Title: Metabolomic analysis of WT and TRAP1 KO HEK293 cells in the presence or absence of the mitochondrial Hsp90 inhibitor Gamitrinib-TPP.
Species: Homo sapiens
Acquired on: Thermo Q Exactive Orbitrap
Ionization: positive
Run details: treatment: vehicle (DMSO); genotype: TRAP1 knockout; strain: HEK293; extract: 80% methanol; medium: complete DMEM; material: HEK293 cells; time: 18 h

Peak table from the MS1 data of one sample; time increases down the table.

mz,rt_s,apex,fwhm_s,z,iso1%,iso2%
493.152,690,1.2e5,15,-,-,-
91.783,690,1.2e5,13,-,-,-
80.973,690,8.0e4,6,-,-,-
637.157,691,2.3e5,17,-,-,-
172.133,691,1.0e5,33,-,-,-
104.107,691,9.8e4,9,-,-,-
76.020,691,4.3e4,17,-,-,-
399.075,692,1.2e5,8,-,-,-
180.160,692,6.5e4,8,-,-,-
80.973,692,5.8e4,13,-,-,-
187.081,693,1.5e5,20,-,-,-
128.107,693,1.4e5,5,-,-,-
462.121,693,1.0e5,6,-,-,-
131.118,693,3.3e4,7,-,-,-
197.165,694,2.1e5,492,-,-,-
529.113,694,1.9e5,17,-,-,-
92.012,694,3.2e4,24,-,-,-
189.087,696,1.7e5,17,-,-,-
617.140,696,1.3e5,6,-,-,-
676.188,696,1.1e5,12,-,-,-
490.177,696,9.6e4,7,-,-,-
119.090,696,7.6e4,12,-,-,-
148.052,697,2.6e5,13,-,-,-
595.158,697,2.1e5,11,1,16,-
148.049,697,1.8e5,14,-,-,-
778.224,697,1.1e5,7,-,-,-
361.090,697,1.0e5,11,-,-,-
487.072,697,7.6e4,19,-,-,-
654.206,698,4.5e4,13,-,-,-
557.104,698,4.5e4,18,-,-,-
164.074,698,4.2e4,6,-,-,-
276.119,699,8.6e4,15,-,-,-
405.095,699,7.0e4,9,-,-,-
140.011,699,4.7e4,22,-,-,-
272.172,699,4.6e4,9,-,-,-
100.112,699,3.7e4,44,-,-,-
370.004,699,3.4e4,11,-,-,-
297.588,700,2.5e5,17,-,-,-
172.060,700,1.8e5,13,-,-,-
505.083,700,1.1e5,15,-,-,-
111.055,700,1.1e5,112,-,-,-
339.077,700,9.1e4,13,-,-,-
449.088,700,9.0e4,6,-,-,-
131.047,700,8.5e4,11,-,-,-
178.024,700,7.9e4,20,-,-,-
85.028,700,7.3e4,9,-,-,-
156.074,700,4.8e4,7,-,-,-
126.128,700,3.6e4,86,-,-,-
431.086,700,2.9e4,8,-,-,-
170.042,701,2.1e5,13,-,-,-
331.126,701,1.4e5,17,-,-,-
229.227,701,1.3e5,21,-,-,-
103.058,701,1.1e5,9,-,-,-
308.579,701,1.1e5,12,-,-,-
184.044,701,9.7e4,14,-,-,-
780.189,701,8.7e4,13,-,-,-
722.194,701,8.1e4,8,-,-,-
138.091,701,7.1e4,7,-,-,-
86.096,703,2.6e5,15,-,-,-
194.084,703,1.2e5,14,-,-,-
326.030,703,1.1e5,5,-,-,-
136.076,703,9.3e4,442,-,-,-
575.142,703,8.9e4,8,-,-,-
452.113,703,7.7e4,13,-,-,-
509.097,703,6.0e4,7,-,-,-
366.024,703,3.7e4,13,-,-,-
479.091,703,3.2e4,8,-,-,-
332.038,704,2.4e5,14,-,-,-
305.101,704,1.1e5,13,-,-,-
226.038,704,1.0e5,12,-,-,-
698.170,704,7.5e4,18,-,-,-
354.111,704,6.7e4,13,-,-,-
262.151,704,6.3e4,8,-,-,-
515.161,704,6.2e4,7,-,-,-
457.110,704,5.9e4,11,-,-,-
130.058,704,5.8e4,7,-,-,-
619.105,704,4.1e4,8,-,-,-
298.090,704,3.4e4,7,-,-,-
213.098,705,1.4e5,18,-,-,-
184.102,705,1.2e5,12,-,-,-
214.091,705,1.0e5,8,-,-,-
224.027,705,9.6e4,12,-,-,-
165.114,705,8.2e4,198,-,-,-
148.037,705,7.9e4,6,-,-,-
85.048,705,7.7e4,7,-,-,-
188.008,705,5.8e4,11,-,-,-
802.171,705,5.8e4,11,-,-,-
152.082,705,5.1e4,11,-,-,-
172.116,705,5.1e4,71,-,-,-
108.068,705,3.4e4,37,-,-,-
148.098,705,2.9e4,11,-,-,-
396.164,705,2.4e4,11,-,-,-
258.110,706,2.6e5,5,-,-,-
364.121,706,2.5e5,4,-,-,-
169.058,706,2.1e5,5,-,-,-
202.180,706,1.8e5,486,-,-,-
101.071,706,1.6e5,13,-,-,-
180.087,706,1.5e5,8,-,-,-
117.066,706,1.5e5,4,-,-,-
176.103,706,1.5e5,8,-,-,-
